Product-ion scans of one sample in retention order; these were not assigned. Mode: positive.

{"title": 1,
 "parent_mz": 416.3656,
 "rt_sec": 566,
 "mz_values": [83.0441, 95.0872, 122.0714, 123.0797, 125.1335, 137.0606, 149.0799, 150.0654, 150.8769, 151.0761, 152.0572, 152.0817, 159.1189, 164.0878, 165.0895, 172.0873, 177.0945, 179.1175, 189.0867, 191.1063, 192.1187, 205.1247, 206.1320, 261.1874, 270.7708, 276.1086, 359.2626, 373.3120, 397.3441, 414.3867, 416.3658],
 "intensity_values": [2, 1, 3, 7, 2, 3, 2, 9, 2, 69, 1, 6, 2, 2, 3, 1, 2, 2, 1, 18, 2, 10, 2, 2, 2, 1, 2, 2, 1, 3, 100]}

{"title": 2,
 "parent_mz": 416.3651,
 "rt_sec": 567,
 "mz_values": [97.0960, 113.1021, 119.0436, 119.0869, 122.0774, 123.0819, 137.0610, 150.0665, 151.0766, 152.0803, 152.9600, 153.0535, 161.0995, 165.0928, 165.1134, 166.0923, 173.0890, 175.1108, 176.0844, 177.0893, 178.0912, 191.1071, 192.1058, 197.2231, 205.1246, 219.1275, 220.1396, 233.1505, 261.1891, 289.2015, 373.3122, 387.3238, 388.3460, 397.3482, 411.7101, 416.3652],
 "intensity_values": [2, 3, 3, 3, 2, 5, 2, 21, 73, 17, 2, 4, 2, 2, 2, 3, 2, 7, 3, 22, 2, 12, 2, 2, 9, 2, 3, 3, 2, 2, 2, 6, 4, 3, 2, 100]}

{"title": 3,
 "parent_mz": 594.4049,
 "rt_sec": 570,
 "mz_values": [87.0476, 135.1107, 159.1237, 161.1326, 207.1767, 223.9899, 227.1982, 228.2113, 255.2330, 276.1105, 279.1801, 283.2777, 284.1867, 284.2646, 299.0417, 309.3357, 310.2704, 310.3139, 311.1773, 323.7266, 328.3436, 463.2590, 508.2924, 551.0909, 591.0477, 591.4006, 591.9205, 592.4368, 594.4050],
 "intensity_values": [11, 12, 9, 7, 7, 10, 12, 6, 16, 6, 11, 11, 15, 10, 6, 7, 7, 33, 9, 13, 12, 7, 6, 8, 7, 25, 7, 7, 100]}

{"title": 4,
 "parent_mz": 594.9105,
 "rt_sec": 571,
 "mz_values": [89.0616, 90.0665, 95.0900, 109.0995, 227.2025, 233.1757, 247.2047, 255.2359, 256.2076, 283.2616, 284.2729, 296.2901, 310.3178, 311.3001, 339.3207, 339.3445, 354.2492, 381.3678, 394.1780, 438.5154, 474.2952, 592.4169, 592.4798, 592.5173, 592.9178, 593.1111, 593.1707, 594.9048],
 "intensity_values": [12, 8, 5, 8, 9, 14, 6, 8, 8, 7, 15, 5, 24, 8, 6, 9, 5, 6, 7, 5, 5, 10, 6, 17, 8, 6, 6, 100]}

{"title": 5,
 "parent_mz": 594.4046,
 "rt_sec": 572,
 "mz_values": [82.9433, 224.0658, 227.2023, 233.1778, 255.2388, 256.7757, 281.2598, 282.2784, 283.2632, 284.2640, 301.2865, 310.3121, 311.2898, 335.1744, 360.9009, 399.2289, 407.2484, 477.0328, 579.5225, 591.0363, 591.3366, 591.3677, 591.9014, 592.4784, 592.5449, 594.4073],
 "intensity_values": [5, 5, 9, 7, 12, 4, 5, 4, 11, 4, 4, 24, 4, 5, 7, 8, 5, 4, 5, 4, 6, 7, 6, 8, 4, 100]}

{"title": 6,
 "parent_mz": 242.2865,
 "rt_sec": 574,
 "mz_values": [85.1012, 86.1041, 224.1628, 242.2841],
 "intensity_values": [5, 4, 5, 100]}

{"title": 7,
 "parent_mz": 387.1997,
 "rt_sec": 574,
 "mz_values": [111.1200, 145.1013, 157.1436, 188.1171, 216.1470, 342.1602, 385.2154, 385.2502, 385.3439, 387.2000],
 "intensity_values": [7, 5, 5, 12, 6, 7, 5, 9, 16, 100]}

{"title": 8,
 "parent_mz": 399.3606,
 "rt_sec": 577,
 "mz_values": [93.0708, 95.0878, 97.0678, 107.0863, 109.0657, 109.0984, 121.1068, 123.0781, 147.1171, 158.1020, 189.1288, 205.1912, 227.1769, 257.2197, 301.2793, 346.0455, 397.3369, 399.3665],
 "intensity_values": [7, 6, 8, 7, 14, 7, 7, 6, 12, 7, 5, 6, 5, 5, 7, 9, 7, 100]}

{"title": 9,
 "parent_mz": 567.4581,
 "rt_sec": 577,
 "mz_values": [170.1174, 199.1728, 254.2453, 254.2937, 255.2705, 256.2355, 266.2846, 268.2680, 269.2642, 273.2007, 278.2878, 280.2896, 281.2986, 282.2894, 283.2751, 284.2957, 302.3036, 310.2708, 310.3156, 327.3434, 439.3030, 507.4333, 521.2996, 534.5154, 541.4756, 551.4750, 552.4636, 552.5410, 553.5371, 561.0708, 564.4970, 564.5483, 565.2758, 565.3890, 565.5750, 567.4586],
 "intensity_values": [6, 6, 5, 7, 5, 5, 24, 8, 6, 4, 7, 5, 5, 13, 13, 14, 5, 6, 17, 6, 5, 6, 5, 10, 4, 5, 6, 23, 5, 10, 5, 6, 5, 12, 7, 100]}

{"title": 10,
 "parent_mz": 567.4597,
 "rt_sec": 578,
 "mz_values": [95.0870, 114.0890, 135.1170, 151.1436, 184.1346, 223.1395, 227.1994, 240.2676, 254.2896, 266.2868, 267.2817, 273.2535, 282.2785, 283.2750, 284.2994, 293.2831, 299.2526, 302.3112, 310.3151, 311.2924, 326.2959, 349.2513, 356.2447, 360.3208, 463.4016, 517.5116, 522.3261, 534.4702, 534.5194, 536.7318, 551.4915, 552.5344, 565.3806, 565.4610, 565.5700, 567.4609],
 "intensity_values": [5, 4, 4, 6, 5, 4, 5, 4, 15, 18, 4, 3, 18, 5, 18, 4, 4, 5, 14, 4, 4, 5, 4, 3, 3, 4, 6, 3, 5, 4, 4, 33, 4, 4, 16, 100]}

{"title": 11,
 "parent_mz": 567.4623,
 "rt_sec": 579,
 "mz_values": [109.1033, 149.1339, 157.1254, 227.2120, 251.2332, 254.2854, 266.2834, 268.2621, 280.2689, 281.3104, 282.2820, 283.2875, 284.2902, 292.2474, 295.2680, 298.3073, 299.3049, 300.3227, 308.3018, 310.3094, 335.2698, 364.2719, 387.0230, 387.7308, 416.4151, 459.4579, 486.1621, 534.5316, 535.5370, 548.3365, 551.4798, 552.5323, 564.5341, 565.4736, 565.5671, 567.4587],
 "intensity_values": [6, 5, 6, 5, 4, 5, 16, 4, 5, 4, 10, 8, 10, 4, 4, 4, 6, 6, 4, 18, 4, 5, 7, 5, 5, 5, 5, 12, 11, 4, 5, 32, 4, 5, 13, 100]}

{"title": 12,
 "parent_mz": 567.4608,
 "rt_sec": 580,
 "mz_values": [87.0453, 88.0758, 99.0840, 117.0923, 134.0764, 141.1618, 165.1273, 197.1366, 217.1051, 229.1405, 240.2645, 266.2879, 267.2867, 280.3246, 281.2963, 282.2820, 283.2786, 284.2999, 285.3109, 298.2723, 299.2711, 299.3041, 309.3042, 309.3418, 310.2793, 310.3144, 324.2528, 532.1772, 551.5013, 552.5369, 553.5202, 553.5652, 565.4180, 565.4536, 565.5637, 567.4594],
 "intensity_values": [6, 6, 10, 10, 6, 8, 5, 6, 6, 6, 5, 5, 6, 6, 5, 10, 7, 17, 5, 7, 7, 29, 7, 8, 6, 16, 9, 6, 11, 31, 8, 9, 10, 5, 20, 100]}

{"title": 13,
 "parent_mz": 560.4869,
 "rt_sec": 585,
 "mz_values": [124.0897, 150.0567, 156.0965, 157.0880, 178.1703, 198.0914, 204.1156, 217.1605, 227.1992, 236.2376, 255.2347, 335.2563, 457.2838, 458.2720, 469.3120, 515.2941, 515.3262, 516.3344, 517.3205, 543.4547, 557.2583, 557.3790, 557.4911, 558.3805, 558.4460],
 "intensity_values": [100, 16, 22, 15, 23, 17, 12, 18, 71, 18, 74, 12, 21, 12, 15, 15, 32, 16, 17, 17, 17, 15, 38, 14, 17]}

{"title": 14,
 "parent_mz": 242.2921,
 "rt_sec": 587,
 "mz_values": [85.0990, 142.1552, 186.2240, 199.2277],
 "intensity_values": [100, 40, 49, 41]}

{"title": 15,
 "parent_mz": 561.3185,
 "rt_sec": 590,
 "mz_values": [97.1000, 185.1376, 256.2332, 280.2303, 281.9254, 282.2772, 304.1779, 457.2824, 515.2899, 515.3324, 543.4692, 545.4964, 559.3810, 561.3265],
 "intensity_values": [5, 7, 5, 6, 5, 11, 8, 8, 6, 5, 6, 4, 100, 78]}

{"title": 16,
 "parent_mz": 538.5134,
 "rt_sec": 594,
 "mz_values": [101.0633, 193.1940, 211.1478, 252.2337, 252.2717, 253.2789, 255.2450, 256.2602, 264.2670, 265.2735, 282.2829, 283.2644, 300.3062, 372.2429, 490.4199, 499.3614, 502.5106, 520.4555, 520.5074, 521.5023, 522.5099, 535.2123],
 "intensity_values": [10, 5, 5, 5, 7, 6, 13, 6, 100, 23, 30, 5, 6, 10, 7, 5, 10, 7, 86, 22, 15, 6]}

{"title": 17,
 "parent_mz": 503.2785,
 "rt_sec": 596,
 "mz_values": [133.0859, 179.1069, 241.1047, 353.2412, 457.2736, 457.3129, 458.2737, 501.3425, 501.5168, 503.2831],
 "intensity_values": [5, 6, 5, 5, 12, 6, 6, 9, 5, 100]}

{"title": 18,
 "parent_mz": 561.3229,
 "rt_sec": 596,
 "mz_values": [125.0719, 264.2845, 310.3143, 400.6615, 457.2820, 470.3129, 515.3079, 531.3814, 544.3887, 544.5192, 558.3836, 558.5601, 558.6575, 559.3799, 559.5323, 561.3256],
 "intensity_values": [5, 5, 4, 4, 11, 4, 7, 3, 7, 4, 4, 4, 5, 62, 6, 100]}

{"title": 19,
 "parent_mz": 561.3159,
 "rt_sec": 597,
 "mz_values": [124.0843, 130.1602, 133.0911, 177.1105, 327.3280, 381.2984, 413.2810, 450.9395, 457.2836, 472.1469, 515.3246, 516.3209, 527.7487, 531.3649, 541.4203, 542.4212, 543.5493, 546.5182, 557.1894, 559.3790, 559.5186, 559.7860],
 "intensity_values": [6, 8, 6, 7, 8, 7, 5, 9, 12, 6, 18, 13, 10, 7, 5, 6, 4, 7, 5, 100, 20, 4]}

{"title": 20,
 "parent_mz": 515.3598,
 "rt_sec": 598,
 "mz_values": [97.0175, 157.1259, 256.2575, 258.2702, 333.2661, 345.1448, 397.2720, 469.3232, 512.4850, 513.3354, 513.4465],
 "intensity_values": [61, 55, 67, 49, 55, 33, 37, 59, 43, 100, 55]}

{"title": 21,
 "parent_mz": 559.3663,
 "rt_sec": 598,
 "mz_values": [87.0443, 124.0923, 140.0467, 162.1357, 322.2789, 344.3047, 357.1819, 397.1997, 411.2660, 424.0813, 485.2514, 515.3113, 539.4438, 547.6587, 551.8096, 557.5568],
 "intensity_values": [69, 100, 66, 43, 21, 30, 36, 32, 31, 26, 42, 90, 21, 26, 48, 35]}

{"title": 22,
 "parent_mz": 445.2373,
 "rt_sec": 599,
 "mz_values": [176.1366, 179.1073, 203.1604, 223.1396, 341.1938, 399.2264, 400.2256, 443.2990, 443.3316, 443.3969, 445.2417],
 "intensity_values": [7, 8, 7, 9, 5, 22, 8, 17, 16, 11, 100]}

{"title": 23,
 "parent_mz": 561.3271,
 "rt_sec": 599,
 "mz_values": [125.0739, 130.0557, 133.0834, 173.1313, 177.1104, 196.8391, 208.2044, 242.2845, 283.2843, 310.3170, 311.2969, 349.2513, 515.3065, 546.5283, 558.3652, 559.3104, 559.3832, 559.5337, 561.3251],
 "intensity_values": [8, 6, 5, 7, 6, 5, 5, 5, 4, 5, 10, 5, 5, 4, 4, 5, 88, 9, 100]}

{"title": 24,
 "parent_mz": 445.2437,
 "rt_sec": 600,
 "mz_values": [255.2134, 341.1941, 342.1944, 399.2343, 417.2269, 427.3615, 443.2984, 445.2403],
 "intensity_values": [5, 8, 7, 28, 9, 15, 20, 100]}

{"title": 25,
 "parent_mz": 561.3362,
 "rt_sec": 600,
 "mz_values": [134.0401, 179.1425, 207.8609, 215.0738, 237.1120, 264.2704, 282.2763, 353.2251, 355.2121, 359.1320, 359.3084, 457.2789, 458.3033, 470.1101, 471.3261, 473.2728, 509.8912, 515.3084, 516.3527, 533.2501, 547.5293, 559.0483, 559.3831, 559.5200],
 "intensity_values": [9, 8, 6, 7, 6, 7, 6, 4, 8, 5, 8, 7, 7, 9, 5, 5, 10, 4, 5, 4, 4, 7, 100, 15]}

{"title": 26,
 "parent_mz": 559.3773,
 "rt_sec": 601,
 "mz_values": [86.1064, 87.0410, 123.0545, 124.0883, 132.1625, 151.1476, 231.2244, 319.2047, 403.1900, 457.2799, 506.4028, 511.3506, 514.3904, 515.3229, 516.3253, 534.0102, 541.4733, 556.3682, 557.3474, 559.3831],
 "intensity_values": [7, 4, 7, 24, 6, 9, 4, 6, 6, 11, 5, 6, 8, 13, 4, 4, 8, 11, 11, 100]}

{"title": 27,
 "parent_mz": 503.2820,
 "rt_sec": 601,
 "mz_values": [205.1092, 311.2978, 337.8911, 369.2249, 411.2789, 437.2132, 457.2839, 458.2856, 489.5848, 501.2982, 501.3697, 503.2788],
 "intensity_values": [5, 6, 6, 6, 6, 10, 15, 6, 5, 4, 9, 100]}

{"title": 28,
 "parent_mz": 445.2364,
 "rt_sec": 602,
 "mz_values": [97.1037, 175.1116, 204.1443, 233.1538, 339.7624, 399.2365, 427.3591, 441.8175, 443.3030, 443.3266, 445.2411],
 "intensity_values": [7, 7, 5, 4, 6, 19, 6, 4, 20, 21, 100]}

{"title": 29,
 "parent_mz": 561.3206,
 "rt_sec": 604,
 "mz_values": [124.0843, 184.0725, 225.1129, 310.3161, 311.2853, 327.3389, 391.3457, 435.3666, 458.2831, 469.3132, 473.2672, 497.0085, 515.3164, 516.3171, 545.5179, 558.4675, 559.3857, 559.5149, 561.3256],
 "intensity_values": [6, 7, 5, 11, 6, 4, 7, 8, 4, 13, 7, 6, 25, 9, 10, 6, 56, 14, 100]}

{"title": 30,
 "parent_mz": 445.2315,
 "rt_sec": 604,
 "mz_values": [139.0768, 165.0962, 177.1021, 224.1551, 279.2365, 289.2881, 299.1489, 308.2186, 320.1463, 330.0845, 341.1952, 399.2238, 415.4441, 443.2625, 443.3321],
 "intensity_values": [57, 38, 34, 22, 35, 46, 35, 47, 41, 26, 57, 26, 36, 31, 100]}

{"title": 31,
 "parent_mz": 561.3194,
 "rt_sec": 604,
 "mz_values": [124.0864, 137.0962, 171.1346, 193.1759, 215.1337, 227.1986, 282.2819, 310.3053, 346.3464, 433.2604, 469.3259, 474.2726, 501.6816, 513.3704, 515.3287, 516.3266, 548.2234, 556.3044, 558.3785, 558.4581, 559.3832, 559.4964, 559.6016, 561.3276],
 "intensity_values": [5, 6, 6, 6, 6, 4, 8, 5, 4, 5, 7, 4, 4, 4, 16, 7, 6, 3, 4, 8, 100, 7, 4, 94]}

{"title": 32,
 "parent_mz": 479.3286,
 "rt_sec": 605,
 "mz_values": [98.9846, 128.1202, 135.1183, 137.1332, 175.1293, 313.1412, 373.0977, 395.2253, 435.3602, 443.3310, 450.2399, 477.2986, 477.3905, 479.3230],
 "intensity_values": [13, 6, 6, 7, 6, 5, 5, 8, 9, 7, 10, 11, 9, 100]}

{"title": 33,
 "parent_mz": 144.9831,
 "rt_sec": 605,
 "mz_values": [121.9659, 131.9604, 144.9814],
 "intensity_values": [100, 11, 27]}

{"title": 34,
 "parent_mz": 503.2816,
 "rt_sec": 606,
 "mz_values": [87.0443, 103.0735, 120.9716, 222.1429, 317.2921, 343.1674, 357.1935, 399.2303, 437.1902, 457.2795, 463.2971, 484.4002, 488.3528, 501.3386, 501.3770, 503.2859],
 "intensity_values": [8, 10, 10, 7, 11, 8, 10, 6, 11, 29, 9, 7, 8, 13, 14, 100]}

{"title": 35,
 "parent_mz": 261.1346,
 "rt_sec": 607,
 "mz_values": [124.0839, 135.1180, 146.0219, 147.0822, 245.1548],
 "intensity_values": [97, 100, 97, 79, 58]}

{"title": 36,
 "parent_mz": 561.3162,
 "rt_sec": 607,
 "mz_values": [124.0944, 226.1127, 231.2366, 252.9968, 275.1029, 276.2094, 282.2812, 299.2659, 457.2845, 515.3160, 517.3622, 541.3929, 542.4166, 557.9696, 559.0643, 559.3799, 559.4307, 559.5143, 559.8094, 561.3220],
 "intensity_values": [5, 3, 7, 4, 4, 4, 6, 7, 10, 4, 4, 5, 4, 6, 3, 100, 18, 12, 3, 74]}

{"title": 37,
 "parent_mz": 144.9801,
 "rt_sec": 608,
 "mz_values": [121.8320, 121.9655, 131.9625, 144.9798],
 "intensity_values": [5, 100, 11, 10]}

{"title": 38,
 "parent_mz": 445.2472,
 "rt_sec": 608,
 "mz_values": [83.0867, 341.1954, 399.2361, 400.2391, 429.1358, 443.3021, 443.4409],
 "intensity_values": [27, 20, 96, 36, 28, 100, 15]}

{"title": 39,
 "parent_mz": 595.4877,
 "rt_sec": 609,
 "mz_values": [153.1300, 177.1154, 255.2373, 285.0130, 311.2723, 311.2934, 312.3264, 327.2742, 458.4839, 496.1326, 516.3155, 523.3039, 538.5372, 554.4265, 555.0115, 574.5612, 580.5819, 592.3888, 593.4697, 595.4948],
 "intensity_values": [6, 7, 6, 9, 7, 9, 10, 10, 5, 7, 9, 8, 7, 5, 7, 5, 7, 6, 5, 100]}

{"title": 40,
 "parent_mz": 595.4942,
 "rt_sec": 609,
 "mz_values": [95.0514, 158.0581, 239.1463, 290.9633, 310.3135, 327.3397, 339.2552, 361.7751, 391.3576, 448.3396, 479.2286, 479.3300, 485.2702, 535.3399, 540.3059, 543.5524, 548.3472, 565.3847, 565.8788, 593.3207, 593.4691, 593.5141, 593.5612, 593.6045, 595.4904],
 "intensity_values": [4, 3, 3, 5, 4, 3, 5, 3, 3, 5, 3, 3, 4, 5, 5, 3, 3, 3, 3, 4, 3, 7, 5, 5, 100]}

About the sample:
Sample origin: Homo sapiens
Mass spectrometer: maXis
Preparation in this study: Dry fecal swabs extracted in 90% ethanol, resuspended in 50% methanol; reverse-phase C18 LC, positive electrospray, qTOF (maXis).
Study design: Untargeted LC-MS/MS metabolomics of fecal swab samples from a large citizen-science human gut cohort.
This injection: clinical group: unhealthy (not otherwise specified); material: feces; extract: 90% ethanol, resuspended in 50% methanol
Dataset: AmericanGut3K dataset
Tags: Fecal
